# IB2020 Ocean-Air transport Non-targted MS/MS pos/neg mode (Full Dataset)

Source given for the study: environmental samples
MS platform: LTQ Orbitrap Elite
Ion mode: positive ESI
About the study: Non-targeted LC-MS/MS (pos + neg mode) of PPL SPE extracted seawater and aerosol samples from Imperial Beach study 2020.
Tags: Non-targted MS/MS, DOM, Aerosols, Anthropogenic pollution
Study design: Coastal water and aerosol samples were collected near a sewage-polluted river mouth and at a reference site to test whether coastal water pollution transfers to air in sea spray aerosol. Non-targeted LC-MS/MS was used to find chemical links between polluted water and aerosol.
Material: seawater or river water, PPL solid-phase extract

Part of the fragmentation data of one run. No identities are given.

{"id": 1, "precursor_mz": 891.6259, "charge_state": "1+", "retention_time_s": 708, "ms2": [[891.6245, 86], [889.8359, 4], [889.7650, 5], [889.6189, 100]]}

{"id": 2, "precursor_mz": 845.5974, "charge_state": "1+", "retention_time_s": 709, "ms2": [[845.5930, 100]]}

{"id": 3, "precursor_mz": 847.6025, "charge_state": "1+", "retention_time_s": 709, "ms2": [[847.5980, 78], [845.5922, 100]]}

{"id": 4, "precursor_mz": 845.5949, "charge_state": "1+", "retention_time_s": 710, "ms2": [[845.7943, 3], [845.5925, 100]]}

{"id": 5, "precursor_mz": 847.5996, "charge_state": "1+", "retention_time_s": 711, "ms2": [[847.5981, 81], [845.5922, 100]]}

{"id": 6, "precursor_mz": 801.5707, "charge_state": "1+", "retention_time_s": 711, "ms2": [[801.7516, 3], [801.6921, 3], [801.5665, 100]]}

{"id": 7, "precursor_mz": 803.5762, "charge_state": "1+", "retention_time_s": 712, "ms2": [[803.5724, 88], [801.6926, 4], [801.5667, 100]]}

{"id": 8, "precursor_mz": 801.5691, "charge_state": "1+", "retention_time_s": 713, "ms2": [[801.5667, 100]]}

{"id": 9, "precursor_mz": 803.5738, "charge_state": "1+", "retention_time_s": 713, "ms2": [[803.5717, 92], [801.5658, 100]]}

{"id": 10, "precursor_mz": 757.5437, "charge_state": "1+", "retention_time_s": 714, "ms2": [[757.5406, 100]]}

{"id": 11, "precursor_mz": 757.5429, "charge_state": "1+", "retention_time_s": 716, "ms2": [[757.5405, 100], [557.3632, 1]]}

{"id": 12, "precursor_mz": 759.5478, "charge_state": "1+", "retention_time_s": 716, "ms2": [[759.5466, 100], [757.5405, 67]]}

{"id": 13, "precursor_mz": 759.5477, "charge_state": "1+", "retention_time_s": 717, "ms2": [[759.5464, 100], [757.5405, 65]]}

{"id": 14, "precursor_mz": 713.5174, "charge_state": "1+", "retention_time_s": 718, "ms2": [[713.5147, 100]]}

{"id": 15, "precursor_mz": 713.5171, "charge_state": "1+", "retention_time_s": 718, "ms2": [[713.6710, 3], [713.6208, 3], [713.5146, 100]]}

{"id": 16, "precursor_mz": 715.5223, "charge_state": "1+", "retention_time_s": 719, "ms2": [[715.5202, 100], [713.5136, 25]]}

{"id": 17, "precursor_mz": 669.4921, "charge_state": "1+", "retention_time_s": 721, "ms2": [[669.4893, 100], [469.3115, 1]]}

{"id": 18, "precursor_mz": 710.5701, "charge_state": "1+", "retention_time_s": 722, "ms2": [[283.2632, 2], [229.2058, 26], [228.2032, 73], [227.1998, 100]]}

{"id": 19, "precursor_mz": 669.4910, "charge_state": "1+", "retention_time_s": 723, "ms2": [[669.6306, 3], [669.5887, 3], [669.4888, 100]]}

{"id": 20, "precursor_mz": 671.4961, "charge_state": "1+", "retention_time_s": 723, "ms2": [[671.4945, 100], [670.4916, 78]]}

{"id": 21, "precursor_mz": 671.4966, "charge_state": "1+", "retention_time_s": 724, "ms2": [[671.4953, 100], [670.6344, 2], [670.4922, 77]]}

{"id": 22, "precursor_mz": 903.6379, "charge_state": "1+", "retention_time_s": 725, "ms2": [[903.6342, 100]]}

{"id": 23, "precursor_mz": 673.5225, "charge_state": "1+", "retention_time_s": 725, "ms2": [[673.5192, 100], [672.4984, 23]]}

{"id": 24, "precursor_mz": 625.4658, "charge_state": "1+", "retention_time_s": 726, "ms2": [[625.4632, 100]]}

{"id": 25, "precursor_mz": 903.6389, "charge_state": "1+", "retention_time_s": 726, "ms2": [[903.6337, 100], [868.6039, 2], [843.1683, 1], [704.4578, 1], [703.4529, 2], [669.4432, 1], [625.3857, 1], [328.3170, 1], [305.2471, 2], [227.2001, 7]]}

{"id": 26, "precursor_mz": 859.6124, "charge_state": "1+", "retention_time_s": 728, "ms2": [[859.6075, 100], [791.5525, 1], [660.4320, 1], [659.4279, 2]]}

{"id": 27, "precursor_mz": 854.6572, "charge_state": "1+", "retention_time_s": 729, "ms2": [[678.5626, 6], [411.1875, 6], [270.8517, 6], [241.2356, 6], [241.2150, 75], [227.1995, 100], [213.1835, 5], [98.9888, 5], [65.8888, 5], [65.0316, 5]]}

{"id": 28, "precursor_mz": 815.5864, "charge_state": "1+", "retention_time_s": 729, "ms2": [[815.5814, 100], [616.4045, 2], [615.4081, 3]]}

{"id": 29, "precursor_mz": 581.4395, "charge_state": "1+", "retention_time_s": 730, "ms2": [[581.4368, 100]]}

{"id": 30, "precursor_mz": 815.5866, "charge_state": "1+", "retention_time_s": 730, "ms2": [[815.5820, 100], [616.4086, 1], [615.4052, 2]]}
